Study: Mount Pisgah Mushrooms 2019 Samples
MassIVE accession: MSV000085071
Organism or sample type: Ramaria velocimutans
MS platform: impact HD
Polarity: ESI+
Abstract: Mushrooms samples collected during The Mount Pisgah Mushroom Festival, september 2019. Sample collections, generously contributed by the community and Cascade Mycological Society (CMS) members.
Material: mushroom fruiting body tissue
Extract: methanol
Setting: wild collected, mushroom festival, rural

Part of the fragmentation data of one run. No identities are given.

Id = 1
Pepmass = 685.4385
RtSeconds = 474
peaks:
685.4376: 100, 79.0285: 5, 263.1835: 5
END

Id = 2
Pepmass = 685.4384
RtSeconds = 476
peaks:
685.4362: 100, 614.5174: 5
END

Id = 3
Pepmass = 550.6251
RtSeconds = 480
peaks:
550.6271: 100, 80.9204: 9, 547.4254: 6, 218.9051: 6, 281.0988: 5, 490.3977: 5
END

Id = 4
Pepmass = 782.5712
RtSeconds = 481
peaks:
184.0556: 100, 185.0568: 14, 782.5699: 10, 779.3439: 3
END

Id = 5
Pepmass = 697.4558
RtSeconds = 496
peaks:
639.4947: 100, 640.5037: 32, 80.9204: 29, 641.5057: 11, 82.9185: 9
END

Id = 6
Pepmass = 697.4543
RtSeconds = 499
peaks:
639.4948: 100, 640.5016: 44, 80.9194: 40, 600.5020: 5, 337.2689: 5, 694.4901: 5
END

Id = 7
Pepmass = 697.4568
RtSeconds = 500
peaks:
639.4961: 100, 80.9197: 32, 640.5023: 29, 641.5036: 10, 640.4443: 6, 82.9165: 6, 697.4519: 4, 337.2607: 4
END

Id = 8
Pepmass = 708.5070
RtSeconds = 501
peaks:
639.4941: 100, 607.3920: 44, 640.4985: 41, 551.3262: 38, 495.2631: 33, 663.4538: 32, 641.5067: 18, 608.3911: 17
552.3273: 14, 664.4529: 13, 496.2742: 8, 439.1962: 8, 359.2508: 5, 642.5002: 4
END

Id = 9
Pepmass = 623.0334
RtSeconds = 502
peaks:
623.0322: 100, 540.0062: 74, 455.9839: 17, 477.9857: 17, 558.0192: 16, 621.4091: 15, 475.9867: 14, 331.9366: 11
457.9796: 9, 393.9666: 9, 415.9673: 9, 413.9751: 8, 351.9536: 6, 274.9205: 5, 248.9610: 5, 287.9310: 5
354.9302: 5, 290.0015: 4, 353.9429: 4, 560.0145: 4, 478.9895: 4, 277.1668: 3
END

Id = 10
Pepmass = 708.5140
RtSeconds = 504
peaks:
663.4545: 100, 607.3925: 98, 551.3273: 94, 495.2631: 69, 552.3271: 43, 608.3886: 38, 496.2649: 30, 664.4540: 29
592.5216: 21, 553.3423: 11, 665.4745: 10, 439.1999: 9, 440.2041: 8, 609.3983: 7, 708.5182: 7, 639.4966: 7
323.1384: 6, 123.0199: 6, 266.8371: 6, 593.5209: 5, 705.6390: 5
END

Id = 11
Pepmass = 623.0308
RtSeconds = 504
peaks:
623.0302: 100, 540.0032: 76, 558.0140: 28, 477.9857: 22, 455.9898: 22, 393.9612: 21, 475.9884: 12, 413.9681: 12
415.9694: 11, 541.0092: 10, 331.9398: 9, 289.9363: 8, 621.4199: 8, 457.9738: 7, 185.9321: 6, 621.3651: 6
290.9229: 5, 620.4088: 5, 346.1516: 5, 227.9798: 5, 232.9115: 5, 391.9740: 4, 416.9607: 4, 371.9448: 4
333.9305: 4, 267.1041: 4
END

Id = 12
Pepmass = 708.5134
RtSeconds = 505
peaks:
551.3255: 100, 607.3922: 99, 663.4551: 88, 495.2628: 85, 608.3934: 46, 664.4556: 40, 552.3331: 35, 496.2701: 24
665.4631: 11, 439.1968: 10, 553.3318: 9, 609.3974: 8, 440.1999: 5, 497.2702: 3, 383.1399: 3, 610.3945: 2
705.4911: 2, 551.2224: 2
END

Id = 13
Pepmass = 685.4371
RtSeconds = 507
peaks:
685.4377: 100, 684.6405: 1
END

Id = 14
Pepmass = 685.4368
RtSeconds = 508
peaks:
685.4363: 100
END

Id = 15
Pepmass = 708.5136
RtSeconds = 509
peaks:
607.3911: 100, 551.3271: 89, 663.4552: 76, 495.2629: 75, 608.3940: 37, 552.3303: 34, 664.4571: 33, 496.2674: 19
439.2009: 13, 665.4606: 9, 609.3947: 8, 553.3345: 6, 497.2662: 4, 440.2065: 3, 666.4624: 2
END

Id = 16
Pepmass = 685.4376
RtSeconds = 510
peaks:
685.4373: 100
END

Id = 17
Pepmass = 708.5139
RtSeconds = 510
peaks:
551.3270: 100, 607.3903: 99, 663.4545: 84, 495.2624: 73, 608.3938: 48, 664.4578: 42, 552.3307: 38, 496.2655: 25
439.1977: 15, 665.4589: 9, 609.4000: 7, 553.3358: 7, 440.2023: 4, 497.2692: 4, 708.5125: 3, 383.1354: 2
END

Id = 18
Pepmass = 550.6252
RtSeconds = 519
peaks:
550.6273: 100, 547.3716: 5, 309.1201: 4
END

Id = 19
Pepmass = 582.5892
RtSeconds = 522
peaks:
282.2679: 100, 299.2935: 58, 537.5294: 24, 281.2847: 24, 283.2713: 17, 538.5340: 10, 300.3052: 7, 218.9000: 3
284.2795: 3
END

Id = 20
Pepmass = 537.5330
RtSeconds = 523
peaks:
282.2675: 100, 283.2715: 22, 299.2953: 20, 281.2814: 13, 284.2764: 3, 300.2991: 3
END

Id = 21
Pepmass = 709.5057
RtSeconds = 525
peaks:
641.5117: 100, 551.3252: 36, 642.5145: 33, 663.4539: 24, 495.2621: 23, 607.3908: 23, 608.3931: 15, 664.4568: 12
643.5188: 11, 496.2706: 11, 552.3312: 9, 439.2029: 5, 499.4199: 4, 707.4518: 4, 609.3973: 3, 651.5815: 2
90.9487: 2, 665.4599: 2, 479.2545: 2
END

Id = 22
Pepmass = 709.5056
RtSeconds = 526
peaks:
641.5122: 100, 642.5151: 48, 551.3262: 38, 663.4529: 37, 495.2627: 35, 607.3853: 33, 552.3287: 18, 664.4543: 15
496.2672: 10, 608.4012: 9, 439.1979: 8, 643.5136: 8, 707.4781: 7, 644.5135: 6, 609.4119: 4, 325.2005: 3
90.9509: 3, 339.2770: 3
END

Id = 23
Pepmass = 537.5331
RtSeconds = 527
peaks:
282.2674: 100, 283.2688: 21, 299.2926: 16, 300.2960: 10, 256.2499: 9, 499.2755: 9, 281.2816: 7, 216.9066: 5
207.0455: 4, 268.1443: 3, 269.1189: 3
END

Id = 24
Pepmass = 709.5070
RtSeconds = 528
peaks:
641.5118: 100, 551.3273: 67, 607.3931: 61, 663.4547: 43, 642.5215: 41, 495.2608: 39, 608.3960: 31, 552.3298: 21
496.2690: 20, 664.4543: 18, 553.3299: 12, 643.5128: 8, 609.3965: 8, 339.2773: 8, 707.4481: 8, 439.1986: 7
644.5468: 5, 90.9509: 5, 239.0764: 4, 277.1324: 4, 642.3838: 4
END

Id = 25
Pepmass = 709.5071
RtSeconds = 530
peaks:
641.5133: 100, 642.5150: 42, 495.2639: 37, 551.3254: 37, 607.3898: 37, 663.4575: 26, 552.3316: 15, 608.3979: 14
643.5203: 14, 496.2701: 11, 439.1997: 8, 664.4506: 7, 707.4841: 7, 665.4744: 7, 607.3377: 4, 339.2835: 3
END

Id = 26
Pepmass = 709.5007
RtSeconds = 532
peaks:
641.5101: 100, 642.5129: 43, 495.2617: 19, 551.3286: 18, 607.3954: 16, 663.4540: 14, 552.3333: 8, 496.2620: 6
664.4589: 6, 608.3915: 6, 643.5212: 5, 439.1956: 5, 90.9501: 4, 337.2639: 3, 707.4194: 3, 383.1241: 2
665.4490: 2
END

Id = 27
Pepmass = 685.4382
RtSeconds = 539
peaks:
685.4376: 100, 216.9060: 4, 683.4433: 2
END

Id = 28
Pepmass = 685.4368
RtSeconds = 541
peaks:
685.4355: 100, 123.0945: 2, 216.9055: 2
END

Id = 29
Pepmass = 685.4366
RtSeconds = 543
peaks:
685.4374: 100, 226.9337: 4, 683.4302: 2, 158.9483: 2, 216.9066: 2
END

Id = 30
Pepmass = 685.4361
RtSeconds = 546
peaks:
685.4374: 100, 216.9072: 5, 209.0570: 3, 683.6283: 3
END

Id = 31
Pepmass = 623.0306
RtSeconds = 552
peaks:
623.0327: 100, 540.0018: 75, 477.9847: 36, 558.0129: 20, 393.9671: 20, 475.9994: 17, 331.9449: 11, 415.9636: 9
351.9471: 9, 541.0051: 9, 226.9358: 8, 457.9768: 6, 455.9836: 6, 216.9064: 6, 621.4087: 6, 413.9690: 6
395.9670: 5, 602.0234: 5, 333.9413: 5, 559.0089: 5, 478.9853: 5, 329.9589: 4, 289.9313: 4, 353.9493: 4
END

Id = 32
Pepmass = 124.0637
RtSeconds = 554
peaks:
124.0644: 100, 83.0336: 32, 122.0738: 19, 107.0343: 13, 106.0418: 6, 108.0394: 6, 84.0538: 5, 95.0236: 5
END

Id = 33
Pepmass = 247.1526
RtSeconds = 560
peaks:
124.0638: 100, 148.0650: 27, 125.0658: 16, 135.9475: 15, 145.9448: 7, 165.0928: 7, 107.0361: 5, 222.8600: 4
229.8795: 3, 83.0362: 3, 181.9570: 3, 137.9455: 3
END

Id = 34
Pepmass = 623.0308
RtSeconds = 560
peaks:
623.0316: 100, 540.0046: 68, 477.9832: 20, 558.0142: 18, 393.9617: 16, 475.9884: 13, 455.9842: 11, 541.0068: 11
331.9436: 8, 413.9702: 8, 415.9667: 7, 353.9481: 5, 351.9534: 5, 269.9244: 4, 289.9284: 4, 478.9870: 4
291.9271: 4, 373.9582: 4
END

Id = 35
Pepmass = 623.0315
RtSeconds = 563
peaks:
623.0322: 100, 540.0031: 96, 477.9847: 31, 558.0150: 22, 475.9899: 17, 393.9623: 16, 455.9836: 15, 415.9653: 11
541.0076: 11, 413.9729: 8, 331.9431: 7, 457.9778: 5, 351.9521: 5, 289.9324: 5
END

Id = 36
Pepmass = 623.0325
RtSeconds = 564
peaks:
623.0309: 100, 540.0032: 79, 477.9851: 33, 558.0160: 26, 475.9879: 18, 393.9649: 15, 455.9831: 13, 541.0085: 11
415.9677: 10, 413.9687: 10, 331.9450: 7, 351.9522: 6, 457.9832: 4, 559.0208: 4, 329.9484: 4, 478.9882: 4
395.9645: 4
END

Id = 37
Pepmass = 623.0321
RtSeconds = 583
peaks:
623.0319: 100, 540.0046: 79, 477.9855: 31, 558.0156: 25, 393.9641: 17, 475.9903: 16, 455.9847: 13, 413.9722: 10
415.9658: 10, 331.9448: 8, 541.0073: 8, 351.9535: 6, 289.9326: 5, 457.9785: 5, 287.9362: 4, 395.9628: 4
478.9883: 4, 333.9388: 4
END

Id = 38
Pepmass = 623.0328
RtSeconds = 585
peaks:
623.0314: 100, 540.0040: 74, 477.9850: 29, 558.0134: 26, 393.9642: 18, 475.9899: 14, 455.9816: 13, 413.9702: 11
541.0074: 10, 415.9675: 9, 351.9524: 7, 331.9453: 6, 457.9807: 4, 289.9315: 4, 290.9180: 4
END

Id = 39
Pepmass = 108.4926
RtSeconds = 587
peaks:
86.9774: 100, 99.9226: 75, 72.9084: 62, 90.9211: 54, 95.9831: 51, 81.9104: 33, 77.9718: 27, 100.9186: 24
95.9265: 10
END

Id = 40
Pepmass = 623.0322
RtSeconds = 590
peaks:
623.0316: 100, 540.0040: 82, 477.9853: 32, 558.0156: 26, 475.9895: 18, 393.9624: 17, 455.9822: 14, 415.9677: 13
541.0057: 12, 413.9704: 11, 331.9446: 7, 351.9511: 6, 373.9555: 4, 457.9786: 4, 289.9323: 4, 333.9420: 4
269.9241: 4, 478.9862: 4, 559.0154: 4, 287.9364: 4
END

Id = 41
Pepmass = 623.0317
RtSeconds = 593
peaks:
623.0327: 100, 540.0047: 82, 477.9851: 33, 558.0167: 29, 393.9653: 21, 455.9833: 17, 475.9900: 17, 415.9660: 13
413.9708: 12, 541.0073: 11, 351.9530: 9, 331.9441: 8, 457.9803: 5, 353.9490: 4, 291.9291: 4, 289.9306: 4
391.9657: 4, 287.9374: 4
END

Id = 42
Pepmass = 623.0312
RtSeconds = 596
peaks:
623.0319: 100, 540.0048: 75, 477.9853: 34, 558.0152: 27, 393.9648: 16, 475.9898: 15, 455.9834: 14, 413.9695: 12
415.9660: 12, 541.0078: 10, 331.9456: 9, 351.9500: 8, 289.9312: 5, 457.9790: 5, 353.9479: 4, 395.9603: 4
373.9586: 4, 329.9467: 4
END

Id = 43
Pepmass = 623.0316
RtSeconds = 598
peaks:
623.0322: 100, 540.0037: 77, 477.9859: 25, 558.0167: 25, 393.9646: 16, 455.9823: 15, 475.9897: 14, 413.9705: 11
415.9674: 10, 541.0078: 8, 331.9461: 7, 351.9521: 6, 457.9793: 5, 269.9240: 4, 289.9341: 4, 559.0241: 4
291.9289: 4
END

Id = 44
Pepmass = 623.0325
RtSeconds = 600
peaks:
623.0327: 100, 540.0042: 85, 477.9859: 32, 558.0145: 29, 393.9637: 20, 475.9886: 16, 455.9851: 16, 413.9718: 12
415.9658: 12, 331.9435: 11, 541.0082: 9, 289.9316: 7, 457.9799: 6, 351.9503: 6, 353.9460: 5, 395.9588: 5
478.9837: 4, 329.9498: 4, 291.9259: 4
END

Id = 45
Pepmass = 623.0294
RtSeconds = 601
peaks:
623.0292: 100, 540.0012: 74, 477.9826: 32, 558.0131: 26, 393.9615: 18, 475.9876: 17, 455.9820: 14, 415.9667: 12
413.9672: 10, 351.9496: 8, 541.0031: 8, 331.9431: 6, 457.9788: 5, 289.9294: 5, 353.9449: 5, 373.9548: 5
END
